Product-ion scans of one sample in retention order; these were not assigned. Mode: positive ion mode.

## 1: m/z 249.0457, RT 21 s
Peak m/z,I
147.0138,100.0
129.0032,54.4
189.0243,40.3
143.0189,40.0
249.0457,38.4
155.0188,35.2
173.0294,34.4
161.0295,27.4
159.0138,22.2
119.0189,15.6
177.0243,15.6
171.0137,15.0
131.0189,11.7
221.0506,9.1

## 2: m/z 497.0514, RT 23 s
Peak m/z,I
334.9955,100.0
316.9858,95.3
214.9642,34.1
244.9634,14.7
274.9746,14.1
196.9521,9.9
170.9963,9.9
189.0071,8.7
158.9961,7.9
298.9737,7.1
172.9530,6.2
256.9657,6.1
497.0468,5.3
226.9636,4.7

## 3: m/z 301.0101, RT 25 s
Peak m/z,I
221.0592,100.0
198.9873,60.3
301.0081,41.3
186.0902,39.1
216.9952,17.4
258.9973,15.7
173.0299,13.7
240.9870,12.8
155.0193,12.3
282.9955,11.9
228.9849,11.0
185.0295,9.2
143.0195,8.1
185.0825,7.8

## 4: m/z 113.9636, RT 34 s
Peak m/z,I
90.9477,100.0
113.9636,37.5
108.9582,24.5
86.0600,2.4
91.0575,1.0

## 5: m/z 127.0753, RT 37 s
Peak m/z,I
127.0732,100.0
85.0285,70.8
81.0700,66.0
83.0492,34.6
109.0648,30.1
81.0336,17.4
79.0544,16.1
99.0804,14.8
109.0285,14.7
85.0648,13.6
85.0509,9.3
99.0439,5.1
84.9599,3.4
97.0648,1.8

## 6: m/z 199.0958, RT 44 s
Peak m/z,I
140.0466,100.0
95.0491,92.4
199.0944,68.0
181.0853,52.8
139.0753,39.2
153.0911,31.1
135.0802,31.0
155.0700,25.2
109.0649,21.0
93.0698,20.9
111.0806,20.8
121.0647,18.0
99.0441,17.3
123.0443,17.1

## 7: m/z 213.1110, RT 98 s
Peak m/z,I
213.1104,100.0
167.0699,26.5
140.0471,19.6
107.0491,16.9
155.0701,15.6
153.0911,15.3
195.1013,13.7
95.0491,8.7
163.0393,7.4
88.0761,7.3

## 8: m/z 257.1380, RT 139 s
Peak m/z,I
137.0597,100.0
257.1363,57.2
133.0645,48.9
165.0907,33.5
239.1269,19.5
99.0441,16.1
193.0860,15.0
105.0701,12.9
101.0601,12.0
79.0547,9.2
199.0961,9.0
177.0930,7.6
83.0495,7.2
125.0960,7.0

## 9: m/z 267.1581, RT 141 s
Peak m/z,I
267.1568,100.0
209.1171,52.1
249.1483,33.2
191.1062,18.7
189.1272,14.8
99.0441,14.3
207.1385,12.1
149.0961,12.0
123.0806,11.7
167.1064,11.4
125.0594,10.8
249.1108,10.6
231.1383,10.1
207.0997,9.7

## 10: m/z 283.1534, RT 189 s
Peak m/z,I
283.1517,100.0
99.0440,39.7
125.0596,11.8
165.0906,11.4
137.0961,8.0
123.0804,7.8
183.1017,7.7
93.0699,7.2
97.0650,7.0
223.1328,6.6
265.1429,6.5
109.0648,5.6
95.0855,4.5
83.0491,4.5

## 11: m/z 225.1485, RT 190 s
Peak m/z,I
225.1463,100.0
207.1379,51.4
99.0440,24.5
137.0960,14.1
149.0963,11.8
95.0491,9.5
123.0804,9.4
93.0699,8.1
107.0855,8.0
139.0751,7.9
167.1067,7.8
119.0854,7.7
147.1165,7.1
109.0647,6.8

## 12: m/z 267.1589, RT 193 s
Peak m/z,I
181.1222,100.0
267.1570,87.8
99.0441,35.5
163.1117,32.5
85.0648,32.0
97.0648,32.0
111.0803,23.8
151.1120,20.6
127.1117,20.5
93.0699,20.3
145.1010,19.9
189.1275,19.9
249.1480,19.9
209.1173,18.3

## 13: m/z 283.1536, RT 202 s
Peak m/z,I
265.1435,100.0
283.1514,99.6
99.0440,78.9
205.1223,56.2
223.1330,55.4
247.1331,54.9
101.0598,37.9
163.1119,27.4
137.0957,26.6
95.0856,23.6
97.0648,19.1
135.1167,17.5
95.0493,17.2
123.0806,16.6

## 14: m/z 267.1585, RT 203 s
Peak m/z,I
267.1571,100.0
249.1482,14.7
85.0649,14.4
99.0439,14.3
93.0703,10.5
209.1169,10.2
151.0754,10.0
191.1061,9.6
163.1114,9.5
189.1273,9.4
139.0752,8.9
95.0490,8.9
119.0854,8.8
121.1012,8.7

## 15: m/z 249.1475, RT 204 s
Peak m/z,I
249.1468,100.0
121.0647,12.8
189.1271,12.4
191.1061,12.3
231.1384,10.0
93.0699,9.4
171.1167,9.2
145.1012,9.1
99.0440,8.3
163.1122,8.2
189.0912,8.1
131.0856,7.9
109.0650,7.8
135.0806,7.6

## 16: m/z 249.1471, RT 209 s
Peak m/z,I
249.1466,100.0
163.1118,12.6
189.1274,11.9
145.1010,11.5
191.1060,11.5
109.1013,10.8
231.1382,10.6
121.0647,10.3
107.0857,9.0
133.1012,8.9
119.0854,8.8
109.0649,8.5
171.1168,8.2
121.1010,8.1

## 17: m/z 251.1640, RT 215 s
Peak m/z,I
251.1626,100.0
99.0441,50.5
175.1118,39.7
233.1534,29.9
135.0804,29.5
105.0697,29.2
95.0854,27.7
85.0648,27.4
109.0647,27.2
107.0855,26.6
119.0854,23.7
123.0804,23.4
93.0698,22.3
191.1431,19.4

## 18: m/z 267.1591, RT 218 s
Peak m/z,I
267.1573,100.0
249.1482,30.2
209.1169,27.4
191.1063,23.7
231.1385,20.4
189.1275,19.3
107.0856,18.9
149.0964,18.4
145.1007,18.3
119.0856,18.3
123.0803,18.1
99.0441,16.8
83.0492,16.6
105.0699,16.3

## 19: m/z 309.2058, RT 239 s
Peak m/z,I
309.2040,100.0
99.0440,25.4
291.1955,19.7
205.1219,16.1
123.0804,15.3
107.0856,14.8
163.1119,13.9
93.0699,13.2
109.0650,11.9
95.0855,11.8
273.1845,11.2
127.1118,9.9
125.0960,9.6
85.0649,9.4

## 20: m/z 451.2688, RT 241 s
Peak m/z,I
451.2681,100.0
335.1829,76.4
393.2249,24.7
377.1937,11.5
251.1252,10.0
433.2566,6.4
349.1982,6.3
309.1676,3.0
375.2148,2.7
165.0877,2.0
151.0718,1.9
225.1092,1.7
317.1717,1.4
249.1457,1.1

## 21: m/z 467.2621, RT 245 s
Peak m/z,I
251.1254,100.0
293.1361,19.8
233.1150,13.9
123.0414,13.4
265.1406,11.1
167.0682,8.1
291.1576,8.0
309.1679,7.5
351.1793,6.7
191.1055,5.7
449.2551,5.5
267.1211,4.7
335.1815,4.7
107.0857,4.6

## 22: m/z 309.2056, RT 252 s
Peak m/z,I
309.2040,100.0
291.1946,32.3
99.0441,29.3
151.1119,19.4
123.0804,17.8
93.0700,17.4
95.0855,17.3
125.0963,14.5
273.1844,12.9
81.0700,12.9
111.0805,12.2
107.0855,12.2
145.1013,12.1
99.0804,11.9

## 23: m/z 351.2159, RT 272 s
Peak m/z,I
351.2143,100.0
99.0443,11.9
93.0698,8.5
133.1010,7.7
107.0854,7.6
119.0854,7.1
125.0958,6.7
333.2039,6.4
105.0697,6.0
95.0854,5.8
81.0700,5.5
121.1008,5.3
293.1732,5.3
109.1014,5.3

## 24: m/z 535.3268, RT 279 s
Peak m/z,I
535.3257,100.0
419.2403,54.8
335.1827,18.6
477.2823,18.2
393.2252,17.3
461.2508,7.8
249.1458,7.5
309.1689,7.0
251.1265,6.6
517.3154,6.6
433.2590,5.1
193.1208,4.8
191.1052,4.7
184.0740,4.0

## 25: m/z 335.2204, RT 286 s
Peak m/z,I
335.2191,100.0
317.2101,14.1
123.0803,13.5
125.0960,13.3
151.1116,11.2
107.0857,10.3
93.0698,9.5
95.0854,9.4
159.1170,9.1
207.1387,8.3
133.1010,8.2
299.2019,8.2
149.0964,8.0
85.0649,7.9

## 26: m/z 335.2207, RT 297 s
Peak m/z,I
335.2193,100.0
125.0962,17.7
317.2113,12.5
107.0854,10.7
85.0649,9.9
123.0805,9.3
93.0699,7.8
111.0805,7.7
121.1010,7.5
149.0961,7.0
151.1115,6.9
95.0854,6.3
81.0700,6.2
159.1172,6.1

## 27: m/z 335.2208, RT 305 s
Peak m/z,I
335.2190,100.0
107.0855,14.8
95.0855,12.1
317.2119,12.0
119.0854,11.4
125.0958,10.0
123.0801,9.1
93.0696,8.6
121.1008,8.6
151.1116,8.6
133.1009,8.2
81.0698,8.1
85.0648,8.1
145.1010,6.8

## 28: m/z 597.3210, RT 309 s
Peak m/z,I
211.0939,100.0
409.2184,90.9
125.0960,66.2
214.2274,50.8
515.0119,50.2
99.0601,40.9

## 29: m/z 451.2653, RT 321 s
Peak m/z,I
263.1617,100.0
451.2632,69.1
211.0944,13.4
95.0851,4.8
121.1006,3.5
155.0098,3.4
217.1190,3.3
151.1110,3.2
133.1006,3.2
297.2410,3.1
123.1161,3.1
109.1012,2.6
283.9038,2.5
135.1165,2.4

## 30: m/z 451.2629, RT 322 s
Peak m/z,I
263.1618,100.0
451.2624,52.9
211.0940,15.1
151.1121,4.1
95.0855,3.9
81.0701,3.9
109.1013,3.9
93.0697,3.8
107.0858,3.5
99.0438,2.7
405.2238,2.6
121.1010,2.6
149.1321,2.6
79.0546,2.5

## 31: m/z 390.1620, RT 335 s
Peak m/z,I
287.1893,100.0
367.1458,58.5
261.1737,48.7
243.1628,42.6
349.1350,18.9
305.1996,15.7
119.0852,9.7
259.1580,9.3
385.1571,9.1
177.0909,6.8
285.1731,5.3
279.1844,5.1
241.1478,4.7
269.1795,4.6

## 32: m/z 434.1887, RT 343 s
Peak m/z,I
331.2154,100.0
393.1617,84.7
287.1892,84.4
261.1740,61.2
411.1723,50.2
243.1631,46.5
313.2045,22.9
259.1584,12.9
305.1992,11.2
279.1844,9.1
311.1898,5.6
329.2007,5.4
269.1793,4.7
241.1476,4.5

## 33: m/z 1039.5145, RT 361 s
Peak m/z,I
575.2828,100.0
531.2565,60.7
455.3339,14.1
495.3197,3.8
305.1442,3.8
530.8812,3.7
202.9124,3.4

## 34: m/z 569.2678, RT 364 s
Peak m/z,I
569.2664,100.0
489.3101,47.4
233.0694,17.7
445.2848,17.6
207.0539,15.9
251.0800,12.4
277.0963,11.8
401.2535,11.7
331.2154,6.9
189.0432,6.2
163.0276,5.4
287.1893,5.3
375.2426,4.5
357.2309,3.9

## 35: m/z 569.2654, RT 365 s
Peak m/z,I
569.2660,100.0
489.3102,45.3
233.0702,15.3
445.2838,11.2
251.0804,9.8
207.0538,9.2
401.2585,8.5
277.0958,7.3
287.1889,6.8
375.2415,6.7
189.0428,4.1
410.3975,3.7
90.0509,3.6
419.2699,3.6

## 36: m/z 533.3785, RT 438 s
Peak m/z,I
233.1148,100.0
323.2552,22.4
139.0752,21.1
167.0700,10.6
140.0785,8.9
314.2759,8.7
333.2044,7.0
321.2419,7.0
498.3541,6.6
235.1293,6.3
313.2761,6.1
183.0458,6.1
258.7591,5.6
214.0040,5.4

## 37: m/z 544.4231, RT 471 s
Peak m/z,I
227.1275,100.0
142.9384,97.2
509.3843,80.3
189.1119,55.7
424.3503,51.7
245.1374,51.6
81.0700,50.1
109.1010,40.2
386.2209,38.3
97.1013,34.8
197.7734,32.5
142.1200,30.4
125.9751,30.1

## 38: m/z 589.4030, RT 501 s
Peak m/z,I
589.4062,100.0
333.1671,23.8
307.1882,17.2
269.1737,2.6
225.9019,2.4
163.8988,2.3

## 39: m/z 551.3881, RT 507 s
Peak m/z,I
551.3909,100.0
239.1251,14.5
295.1514,5.4
313.2752,2.5
347.2499,2.0
378.0483,1.8
445.5332,1.8
207.7878,1.6
295.1829,1.6
106.0022,1.6
346.1891,1.5

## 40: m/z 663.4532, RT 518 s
Peak m/z,I
495.2654,100.0
439.2030,69.9
383.1405,48.6
551.3279,43.5
607.3906,30.2
327.0779,26.2
663.4534,7.1
251.0465,2.3
307.1091,1.5

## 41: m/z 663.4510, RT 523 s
Peak m/z,I
495.2657,100.0
439.2030,82.6
383.1410,52.5
551.3268,33.9
327.0785,24.9
607.3904,19.8
663.4576,6.8
572.3883,4.0
331.6750,3.4
576.8660,3.4
660.0534,3.4
357.7565,3.3
585.7551,3.1

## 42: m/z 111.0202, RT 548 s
Peak m/z,I
88.0043,100.0
97.0095,63.8
99.5122,17.5
97.5111,3.8

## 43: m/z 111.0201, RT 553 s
Peak m/z,I
88.0043,100.0
97.0095,62.8
106.0149,3.8

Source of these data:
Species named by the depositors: Homo sapiens
Instrument: Q Exactive
Setting: house
Extract: ethanol
Material: surface swab
Study: Homechem LCMS data
